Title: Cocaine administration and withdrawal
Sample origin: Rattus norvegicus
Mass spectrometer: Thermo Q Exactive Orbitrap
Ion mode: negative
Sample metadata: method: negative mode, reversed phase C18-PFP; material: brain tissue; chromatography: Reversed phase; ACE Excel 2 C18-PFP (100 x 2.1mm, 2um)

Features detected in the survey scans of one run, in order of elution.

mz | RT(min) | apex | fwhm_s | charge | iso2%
298.2 | 1.92 | 6.6e3 | 3 | - | -
357.2 | 1.92 | 6.5e3 | 6 | - | -
572.3 | 1.92 | 6.4e3 | 2 | 1 | -
738.1 | 1.92 | 6.4e3 | 3 | - | -
474.2 | 1.92 | 6.0e3 | 4 | - | -
719.3 | 1.92 | 6.0e3 | 4 | - | -
723.3 | 1.92 | 5.9e3 | 4 | - | -
449.1 | 1.92 | 5.9e3 | 3 | - | -
301.2 | 1.92 | 5.9e3 | 4 | - | -
463.3 | 1.92 | 5.7e3 | 4 | - | -
516.3 | 1.93 | 2.6e4 | 2 | 1 | 27
563.2 | 1.93 | 2.0e4 | 2 | 1 | -
293.2 | 1.93 | 1.7e4 | 3 | - | -
486.7 | 1.93 | 1.1e4 | 2 | - | -
335.2 | 1.93 | 1.0e4 | 2 | 1 | -
842.3 | 1.93 | 7.7e3 | 5 | - | -
375.2 | 1.93 | 7.7e3 | 2 | - | -
167.1 | 1.93 | 6.9e3 | 5 | - | -
326.2 | 1.93 | 6.8e3 | 3 | - | -
722.1 | 1.93 | 6.4e3 | 2 | - | -
418.2 | 1.93 | 5.7e3 | 3 | - | -
194.1 | 1.93 | 1.3e4 | 3 | - | -
803.8 | 1.94 | 2.1e4 | 2 | - | -
675.3 | 1.94 | 5.7e3 | 5 | - | -
434.1 | 1.95 | 3.3e4 | 2 | 1 | 10
862.1 | 1.95 | 2.4e4 | 3 | 1 | -
358.1 | 1.95 | 2.3e4 | 3 | - | -
459.2 | 1.95 | 7.1e3 | 4 | - | -
587.2 | 1.95 | 6.1e3 | 5 | 1 | -
222.1 | 1.96 | 1.3e4 | 2 | - | -
178.1 | 1.96 | 6.9e3 | 2 | - | -
134.0 | 1.97 | 3.4e4 | 2 | - | -
533.1 | 1.97 | 1.8e4 | 1 | - | -
430.2 | 1.97 | 1.3e4 | 2 | 1 | -
557.3 | 1.97 | 6.2e3 | 6 | 1 | -
606.1 | 1.97 | 5.8e3 | 4 | - | -
834.2 | 1.97 | 1.3e4 | 2 | 1 | -
306.1 | 1.97 | 1.2e4 | 2 | - | -
653.2 | 1.97 | 8.3e3 | 2 | - | -
438.2 | 1.97 | 7.2e3 | 2 | - | -
525.1 | 1.97 | 6.2e3 | 2 | - | -
541.3 | 1.97 | 5.8e3 | 2 | - | -
904.4 | 1.98 | 1.2e4 | 1 | - | -
300.2 | 1.98 | 9.4e3 | 2 | - | -
485.4 | 1.98 | 5.9e3 | 4 | 1 | -
186.1 | 1.98 | 5.6e3 | 2 | - | -
194.1 | 1.99 | 2.3e4 | 2 | - | -
775.5 | 1.99 | 7.6e3 | 1 | - | -
776.1 | 1.99 | 6.9e3 | 3 | - | -
283.2 | 1.99 | 6.4e3 | 3 | - | -
680.3 | 2.00 | 3.6e4 | 3 | 1 | -
592.2 | 2.00 | 2.4e4 | 3 | 1 | -
251.1 | 2.00 | 1.4e4 | 2 | - | -
477.2 | 2.00 | 1.0e4 | 2 | - | -
716.5 | 2.00 | 9.3e3 | 3 | - | -
939.1 | 2.00 | 6.9e3 | 3 | - | -
729.1 | 2.00 | 5.9e3 | 6 | 1 | -
651.2 | 2.00 | 5.7e3 | 6 | 1 | -
702.2 | 2.00 | 5.5e3 | 3 | 1 | -
590.3 | 2.01 | 2.3e4 | 2 | 1 | -
402.2 | 2.01 | 6.5e3 | 3 | - | -
614.2 | 2.01 | 6.5e3 | 3 | 1 | -
319.3 | 2.01 | 5.6e3 | 4 | - | -
313.1 | 2.02 | 3.6e4 | 2 | 1 | -
178.2 | 2.02 | 1.3e4 | 2 | - | -
215.2 | 2.02 | 6.6e3 | 2 | - | -
853.9 | 2.02 | 5.5e3 | 3 | - | -
416.1 | 2.03 | 3.0e4 | 2 | 1 | -
179.0 | 2.04 | 1.3e4 | 2 | - | -
810.3 | 2.04 | 1.2e4 | 2 | 1 | -
135.0 | 2.04 | 7.2e3 | 5 | - | -
311.1 | 2.04 | 6.9e3 | 2 | - | -
692.1 | 2.04 | 2.3e4 | 3 | 1 | -
755.2 | 2.04 | 1.4e4 | 2 | 1 | -
430.2 | 2.04 | 8.5e3 | 2 | 1 | -
622.2 | 2.04 | 6.7e3 | 3 | 1 | -
406.2 | 2.04 | 6.6e3 | 2 | 1 | -
540.2 | 2.05 | 2.1e4 | 2 | 1 | 15
411.1 | 2.05 | 1.5e4 | 2 | 1 | 20
930.3 | 2.05 | 1.3e4 | 2 | 1 | -
776.0 | 2.05 | 8.4e3 | 3 | - | -
337.1 | 2.05 | 6.4e3 | 2 | - | -
429.4 | 2.05 | 5.8e3 | 3 | - | -
728.4 | 2.06 | 1.5e4 | 3 | - | -
182.1 | 2.06 | 1.4e4 | 2 | - | -
616.2 | 2.06 | 1.2e4 | 2 | - | -
129.0 | 2.06 | 9.8e3 | 2 | - | -
138.0 | 2.06 | 5.9e3 | 3 | - | -
549.2 | 2.07 | 2.8e4 | 2 | 1 | -
502.0 | 2.07 | 2.2e4 | 2 | 1 | -
315.1 | 2.07 | 9.1e3 | 2 | - | -
545.5 | 2.07 | 6.1e3 | 2 | - | -
395.2 | 2.08 | 2.6e4 | 2 | - | -
455.3 | 2.08 | 1.8e4 | 2 | 1 | -
765.8 | 2.08 | 1.5e4 | 3 | - | -
420.3 | 2.08 | 8.2e3 | 2 | 1 | -
446.3 | 2.08 | 7.4e3 | 2 | 1 | -
723.1 | 2.08 | 6.9e3 | 1 | - | -
484.3 | 2.08 | 5.9e3 | 4 | - | -
583.8 | 2.08 | 5.5e3 | 3 | 1 | -
221.2 | 2.08 | 1.3e4 | 2 | - | -
348.0 | 2.08 | 8.9e3 | 3 | - | -
584.0 | 2.08 | 8.3e3 | 4 | 1 | -
201.2 | 2.08 | 7.7e3 | 2 | - | -
434.1 | 2.08 | 6.4e3 | 2 | - | -
488.2 | 2.08 | 6.0e3 | 3 | - | -
314.2 | 2.08 | 5.6e3 | 2 | - | -
675.2 | 2.09 | 2.2e4 | 2 | 1 | -
537.2 | 2.09 | 1.8e4 | 2 | 1 | -
766.1 | 2.09 | 1.5e4 | 4 | 1 | -
677.2 | 2.09 | 1.5e4 | 2 | 1 | -
514.3 | 2.09 | 1.2e4 | 2 | - | -
773.0 | 2.09 | 9.2e3 | 5 | - | -
267.2 | 2.09 | 8.9e3 | 3 | 1 | -
424.1 | 2.09 | 7.5e3 | 2 | - | -
864.0 | 2.10 | 2.6e4 | 2 | 1 | -
236.1 | 2.10 | 2.1e4 | 2 | - | -
363.2 | 2.10 | 1.6e4 | 2 | 1 | -
539.1 | 2.10 | 1.3e4 | 2 | 1 | -
164.1 | 2.10 | 1.2e4 | 3 | - | -
399.1 | 2.10 | 9.5e3 | 2 | - | -
726.0 | 2.10 | 8.7e3 | 2 | - | -
260.2 | 2.11 | 2.1e4 | 2 | 1 | -
288.2 | 2.11 | 3.2e4 | 2 | 1 | -
544.9 | 2.11 | 2.7e4 | 2 | - | -
576.2 | 2.11 | 2.6e4 | 2 | 1 | 17
615.0 | 2.11 | 7.1e3 | 3 | - | -
874.4 | 2.12 | 1.1e4 | 5 | - | -
617.2 | 2.12 | 6.7e3 | 2 | - | -
705.1 | 2.12 | 5.6e3 | 2 | 1 | -
943.9 | 2.13 | 3.2e4 | 2 | 1 | -
758.7 | 2.13 | 2.0e4 | 3 | 1 | -
598.1 | 2.13 | 1.7e4 | 2 | - | -
682.5 | 2.13 | 1.7e4 | 3 | - | -
735.0 | 2.13 | 1.4e4 | 2 | 1 | -
921.5 | 2.13 | 1.3e4 | 1 | - | -
378.3 | 2.13 | 9.4e3 | 3 | - | -
810.9 | 2.13 | 8.2e3 | 3 | - | -
743.8 | 2.13 | 6.6e3 | 3 | - | -
957.3 | 2.13 | 6.4e3 | 2 | 1 | -
751.4 | 2.13 | 2.2e4 | 2 | - | -
392.1 | 2.13 | 1.8e4 | 2 | - | -
737.3 | 2.13 | 1.5e4 | 2 | 1 | -
936.2 | 2.13 | 9.6e3 | 4 | 1 | -
393.2 | 2.13 | 8.2e3 | 2 | - | -
201.1 | 2.13 | 7.9e3 | 3 | - | -
624.1 | 2.13 | 7.2e3 | 5 | - | -
671.7 | 2.13 | 6.9e3 | 1 | - | -
604.3 | 2.13 | 6.8e3 | 5 | - | -
726.9 | 2.14 | 2.3e4 | 2 | 1 | -
563.4 | 2.14 | 2.2e4 | 2 | - | -
454.1 | 2.14 | 1.9e4 | 2 | - | -
420.3 | 2.14 | 1.2e4 | 2 | - | -
394.2 | 2.14 | 9.4e3 | 3 | - | -
605.1 | 2.14 | 9.1e3 | 2 | - | -
834.2 | 2.14 | 9.0e3 | 2 | 1 | -
943.3 | 2.14 | 9.0e3 | 4 | - | -
587.1 | 2.14 | 8.8e3 | 3 | - | -
774.1 | 2.14 | 7.2e3 | 4 | - | -
882.3 | 2.14 | 7.1e3 | 3 | - | -
270.2 | 2.14 | 6.6e3 | 4 | - | -
954.0 | 2.14 | 6.0e3 | 1 | - | -
120.1 | 2.14 | 5.9e3 | 2 | - | -
881.2 | 2.14 | 5.9e3 | 6 | - | -
993.2 | 2.14 | 5.7e3 | 4 | - | -
439.3 | 2.15 | 3.0e4 | 2 | 1 | 10
647.5 | 2.15 | 2.8e4 | 2 | - | -
603.7 | 2.15 | 2.7e4 | 2 | - | -
798.1 | 2.15 | 1.6e4 | 2 | 1 | 23
474.2 | 2.15 | 1.3e4 | 2 | 1 | -
596.3 | 2.15 | 1.3e4 | 2 | 1 | -
529.3 | 2.15 | 1.2e4 | 3 | 1 | -
761.2 | 2.15 | 1.1e4 | 2 | - | -
588.3 | 2.15 | 9.7e3 | 4 | 1 | -
811.7 | 2.15 | 9.3e3 | 3 | - | -
600.1 | 2.15 | 7.5e3 | 2 | - | -
278.2 | 2.15 | 7.3e3 | 2 | - | -
879.4 | 2.15 | 7.2e3 | 6 | - | -
606.1 | 2.15 | 6.8e3 | 2 | - | -
657.5 | 2.15 | 6.5e3 | 2 | - | -
775.3 | 2.15 | 6.5e3 | 3 | - | -
663.2 | 2.15 | 6.4e3 | 3 | - | -
438.2 | 2.15 | 6.4e3 | 3 | - | -
672.7 | 2.15 | 5.7e3 | 3 | - | -
729.7 | 2.15 | 5.7e3 | 4 | - | -
839.6 | 2.15 | 5.7e3 | 3 | - | -
644.3 | 2.16 | 2.5e4 | 3 | - | -
275.1 | 2.16 | 2.2e4 | 2 | 1 | 18
473.1 | 2.16 | 2.0e4 | 3 | - | -
253.1 | 2.16 | 1.5e4 | 2 | - | -
869.3 | 2.16 | 1.3e4 | 4 | 1 | -
559.2 | 2.16 | 1.3e4 | 3 | - | -
679.6 | 2.16 | 1.1e4 | 1 | - | -
598.6 | 2.16 | 1.0e4 | 2 | - | -
658.2 | 2.16 | 9.4e3 | 2 | - | -
661.3 | 2.16 | 8.8e3 | 4 | - | -
231.2 | 2.16 | 7.9e3 | 2 | - | -
433.1 | 2.16 | 7.7e3 | 2 | - | -
642.4 | 2.16 | 7.7e3 | 3 | - | -
959.1 | 2.16 | 7.4e3 | 2 | - | -
793.1 | 2.16 | 7.2e3 | 4 | - | -
525.2 | 2.16 | 6.3e3 | 4 | - | -
318.4 | 2.16 | 6.2e3 | 3 | - | -
317.2 | 2.16 | 5.9e3 | 3 | - | -
592.1 | 2.16 | 5.6e3 | 5 | - | -
705.9 | 2.16 | 3.8e4 | 2 | - | -
434.3 | 2.16 | 3.4e4 | 2 | 1 | 5
638.4 | 2.16 | 3.1e4 | 2 | - | -
639.4 | 2.16 | 2.6e4 | 2 | 1 | -
637.5 | 2.16 | 2.2e4 | 2 | - | -
349.2 | 2.16 | 1.7e4 | 3 | 1 | -
844.3 | 2.16 | 1.7e4 | 2 | 1 | -
720.0 | 2.16 | 1.5e4 | 2 | - | -
314.2 | 2.16 | 1.4e4 | 3 | - | -
316.1 | 2.16 | 1.3e4 | 3 | - | -
849.2 | 2.16 | 1.3e4 | 2 | - | -
867.3 | 2.16 | 1.2e4 | 2 | - | -
865.1 | 2.16 | 1.1e4 | 3 | 1 | -
654.3 | 2.16 | 1.1e4 | 3 | - | -
116.1 | 2.16 | 1.0e4 | 2 | - | -
591.1 | 2.16 | 7.9e3 | 3 | - | -
641.5 | 2.16 | 7.8e3 | 4 | - | -
877.7 | 2.16 | 7.4e3 | 2 | - | -
857.0 | 2.16 | 7.4e3 | 3 | - | -
599.1 | 2.16 | 7.3e3 | 5 | - | -
699.2 | 2.16 | 6.8e3 | 3 | 1 | -
757.4 | 2.16 | 6.7e3 | 7 | - | -
668.4 | 2.16 | 6.2e3 | 2 | - | -
335.1 | 2.16 | 6.2e3 | 4 | - | -
883.8 | 2.16 | 6.0e3 | 4 | - | -
885.6 | 2.16 | 5.9e3 | 3 | - | -
878.3 | 2.16 | 5.8e3 | 4 | - | -
339.4 | 2.17 | 1.6e4 | 3 | - | -
856.3 | 2.17 | 1.4e4 | 2 | - | -
630.1 | 2.17 | 1.2e4 | 3 | - | -
905.7 | 2.17 | 9.3e3 | 3 | - | -
719.1 | 2.17 | 9.1e3 | 3 | - | -
864.5 | 2.17 | 9.1e3 | 2 | - | -
611.3 | 2.17 | 8.6e3 | 2 | 1 | -
708.1 | 2.17 | 7.8e3 | 3 | - | -
467.2 | 2.17 | 7.8e3 | 2 | - | -
998.3 | 2.17 | 7.2e3 | 4 | - | -
975.4 | 2.17 | 6.7e3 | 4 | 1 | -
618.4 | 2.17 | 6.6e3 | 5 | 1 | -
914.4 | 2.17 | 6.5e3 | 3 | - | -
219.2 | 2.17 | 5.6e3 | 6 | - | -
839.2 | 2.17 | 3.7e4 | 2 | 1 | -
340.1 | 2.17 | 3.4e4 | 2 | 1 | -
859.3 | 2.17 | 1.8e4 | 3 | 1 | -
301.1 | 2.17 | 1.6e4 | 3 | - | -
655.3 | 2.17 | 1.0e4 | 3 | - | -
898.1 | 2.17 | 9.2e3 | 2 | 1 | -
383.3 | 2.17 | 8.8e3 | 3 | - | -
302.2 | 2.17 | 8.3e3 | 2 | - | -
653.1 | 2.17 | 8.1e3 | 3 | - | -
610.4 | 2.17 | 8.0e3 | 2 | - | -
875.3 | 2.17 | 7.3e3 | 3 | - | -
376.1 | 2.17 | 6.9e3 | 2 | - | -
680.3 | 2.17 | 6.4e3 | 4 | - | -
651.3 | 2.17 | 6.3e3 | 4 | 1 | -
979.0 | 2.17 | 6.0e3 | 3 | - | -
162.1 | 2.17 | 5.9e3 | 2 | - | -
646.3 | 2.17 | 5.8e3 | 4 | - | -
373.2 | 2.17 | 5.8e3 | 5 | - | -
306.2 | 2.17 | 5.6e3 | 3 | - | -
551.3 | 2.18 | 3.2e4 | 2 | 1 | 24
445.1 | 2.18 | 1.6e4 | 2 | 1 | 24
783.0 | 2.18 | 1.5e4 | 2 | - | -
505.1 | 2.18 | 1.3e4 | 2 | 1 | 20
631.1 | 2.18 | 1.2e4 | 4 | - | -
330.2 | 2.18 | 1.1e4 | 4 | - | -
519.2 | 2.18 | 9.9e3 | 2 | - | -
324.2 | 2.18 | 9.4e3 | 3 | - | -
769.7 | 2.18 | 9.3e3 | 2 | - | -
444.4 | 2.18 | 8.7e3 | 2 | - | -
582.0 | 2.18 | 8.5e3 | 2 | - | -
520.2 | 2.18 | 8.2e3 | 6 | - | -
656.2 | 2.18 | 8.0e3 | 5 | - | -
669.1 | 2.18 | 7.1e3 | 3 | - | -
877.1 | 2.18 | 6.8e3 | 3 | - | -
464.1 | 2.18 | 6.4e3 | 2 | - | -
172.1 | 2.18 | 6.0e3 | 3 | - | -
793.4 | 2.18 | 5.9e3 | 3 | - | -
785.8 | 2.18 | 5.9e3 | 4 | - | -
516.2 | 2.18 | 5.6e3 | 3 | 1 | -
669.9 | 2.18 | 5.5e3 | 2 | - | -
258.0 | 2.19 | 3.0e4 | 2 | 1 | -
420.3 | 2.19 | 2.3e4 | 3 | 1 | 14
260.1 | 2.19 | 1.2e4 | 2 | 1 | -
904.3 | 2.19 | 8.7e3 | 3 | - | -
671.2 | 2.19 | 6.7e3 | 3 | - | -
694.1 | 2.19 | 5.9e3 | 4 | - | -
458.2 | 2.20 | 1.0e4 | 3 | - | -
926.3 | 2.20 | 9.1e3 | 2 | - | -
288.1 | 2.21 | 2.7e4 | 2 | 1 | -
850.2 | 2.21 | 1.9e4 | 2 | - | -
276.2 | 2.21 | 8.7e3 | 2 | - | -
867.3 | 2.21 | 8.2e3 | 3 | 1 | -
653.9 | 2.21 | 1.7e4 | 2 | - | -
297.1 | 2.21 | 1.1e4 | 2 | - | -
218.1 | 2.21 | 5.5e3 | 2 | - | -
712.3 | 2.22 | 1.4e4 | 1 | - | -
735.2 | 2.22 | 1.0e4 | 2 | 1 | -
841.1 | 2.22 | 8.4e3 | 5 | - | -
842.0 | 2.22 | 8.1e3 | 2 | 1 | -
737.3 | 2.22 | 7.8e3 | 3 | 1 | -
454.2 | 2.22 | 7.0e3 | 2 | - | -
584.0 | 2.22 | 6.9e3 | 2 | - | -
416.2 | 2.23 | 3.5e4 | 2 | 1 | 17
378.2 | 2.23 | 1.2e4 | 2 | - | -
396.2 | 2.23 | 1.1e4 | 3 | - | -
461.2 | 2.23 | 1.0e4 | 3 | 1 | -
227.2 | 2.23 | 8.3e3 | 2 | - | -
363.2 | 2.23 | 5.9e3 | 2 | - | -
414.1 | 2.24 | 1.1e4 | 3 | - | -
607.2 | 2.24 | 8.8e3 | 3 | - | -
608.0 | 2.24 | 3.3e4 | 1 | 1 | 10
358.1 | 2.24 | 2.2e4 | 3 | - | -
122.1 | 2.24 | 1.4e4 | 2 | - | -
941.2 | 2.24 | 1.4e4 | 2 | - | -
373.1 | 2.24 | 1.2e4 | 2 | - | -
606.1 | 2.24 | 1.1e4 | 2 | - | -
717.1 | 2.24 | 7.7e3 | 4 | 1 | -
380.2 | 2.24 | 6.0e3 | 3 | - | -
460.2 | 2.24 | 5.8e3 | 2 | - | -
367.2 | 2.25 | 1.8e4 | 2 | - | -
498.4 | 2.25 | 7.6e3 | 2 | - | -
455.1 | 2.26 | 2.0e4 | 2 | - | -
192.1 | 2.26 | 2.0e4 | 2 | - | -
782.5 | 2.26 | 1.7e4 | 3 | - | -
282.2 | 2.26 | 1.6e4 | 2 | - | -
271.1 | 2.26 | 1.3e4 | 2 | - | -
172.1 | 2.26 | 1.3e4 | 2 | - | -
521.2 | 2.26 | 1.2e4 | 2 | - | -
285.1 | 2.26 | 7.0e3 | 2 | - | -
576.0 | 2.26 | 6.8e3 | 2 | - | -
176.0 | 2.27 | 2.3e4 | 3 | 1 | -
783.1 | 2.27 | 8.0e3 | 5 | - | -
701.8 | 2.27 | 7.8e3 | 3 | - | -
411.2 | 2.27 | 7.4e3 | 3 | - | -
646.1 | 2.27 | 7.0e3 | 3 | - | -
900.1 | 2.27 | 6.0e3 | 6 | - | -
592.2 | 2.27 | 5.6e3 | 3 | 1 | -
809.4 | 2.28 | 8.5e3 | 4 | 1 | -
701.3 | 2.28 | 6.5e3 | 4 | - | -
450.2 | 2.28 | 2.8e4 | 4 | 1 | 12
784.1 | 2.28 | 2.5e4 | 2 | 1 | -
423.2 | 2.28 | 2.4e4 | 3 | 1 | 25
397.2 | 2.28 | 9.9e3 | 2 | - | -
862.4 | 2.28 | 8.6e3 | 2 | - | -
389.0 | 2.29 | 2.2e4 | 2 | 1 | -
193.1 | 2.29 | 1.3e4 | 3 | - | -
188.1 | 2.29 | 8.2e3 | 2 | - | -
388.3 | 2.29 | 8.1e3 | 3 | - | -
863.1 | 2.29 | 7.8e3 | 4 | - | -
384.3 | 2.29 | 6.3e3 | 2 | - | -
216.1 | 2.29 | 6.1e3 | 4 | - | -
818.2 | 2.30 | 6.1e3 | 3 | - | -
550.3 | 2.31 | 2.3e4 | 2 | 1 | -
417.3 | 2.31 | 8.2e3 | 2 | - | -
853.1 | 2.31 | 6.9e3 | 4 | - | -
932.1 | 2.31 | 6.6e3 | 2 | - | -
299.0 | 2.31 | 1.4e4 | 2 | 1 | -
827.2 | 2.31 | 1.1e4 | 3 | 1 | -
543.6 | 2.31 | 1.1e4 | 3 | 1 | -
657.5 | 2.31 | 1.1e4 | 1 | - | -
837.9 | 2.31 | 8.7e3 | 2 | - | -
506.2 | 2.31 | 6.3e3 | 2 | 1 | -
287.1 | 2.31 | 6.3e3 | 2 | - | -
511.2 | 2.31 | 6.2e3 | 1 | - | -
969.8 | 2.31 | 5.9e3 | 3 | - | -
162.1 | 2.31 | 5.6e3 | 1 | - | -
258.1 | 2.32 | 2.8e4 | 2 | 1 | -
847.1 | 2.32 | 2.1e4 | 2 | 1 | -
233.1 | 2.32 | 1.7e4 | 2 | - | -
358.1 | 2.32 | 1.4e4 | 2 | - | -
253.1 | 2.32 | 1.1e4 | 2 | - | -
244.1 | 2.32 | 9.2e3 | 3 | - | -
617.0 | 2.32 | 8.8e3 | 2 | 1 | -
398.2 | 2.32 | 7.7e3 | 7 | - | -
857.9 | 2.32 | 6.5e3 | 5 | - | -
845.6 | 2.32 | 6.0e3 | 3 | - | -
376.1 | 2.32 | 5.7e3 | 2 | - | -
847.8 | 2.33 | 1.1e4 | 2 | - | -
715.0 | 2.34 | 8.3e3 | 4 | - | -
221.2 | 2.34 | 5.5e3 | 2 | - | -
715.2 | 2.35 | 1.3e4 | 3 | - | -
477.2 | 2.35 | 8.2e3 | 2 | 1 | -
122.0 | 2.35 | 3.2e4 | 2 | - | -
666.2 | 2.35 | 6.8e3 | 3 | - | -
248.0 | 2.36 | 2.0e4 | 2 | - | -
204.1 | 2.36 | 8.1e3 | 2 | - | -
971.4 | 2.36 | 7.9e3 | 4 | 1 | -
892.4 | 2.36 | 6.5e3 | 3 | 1 | -
667.3 | 2.36 | 5.6e3 | 4 | - | -
326.2 | 2.37 | 1.4e4 | 4 | - | -
330.2 | 2.37 | 1.1e4 | 2 | 1 | -
310.2 | 2.37 | 8.4e3 | 2 | - | -
272.2 | 2.37 | 6.9e3 | 2 | - | -
468.1 | 2.37 | 6.8e3 | 2 | - | -
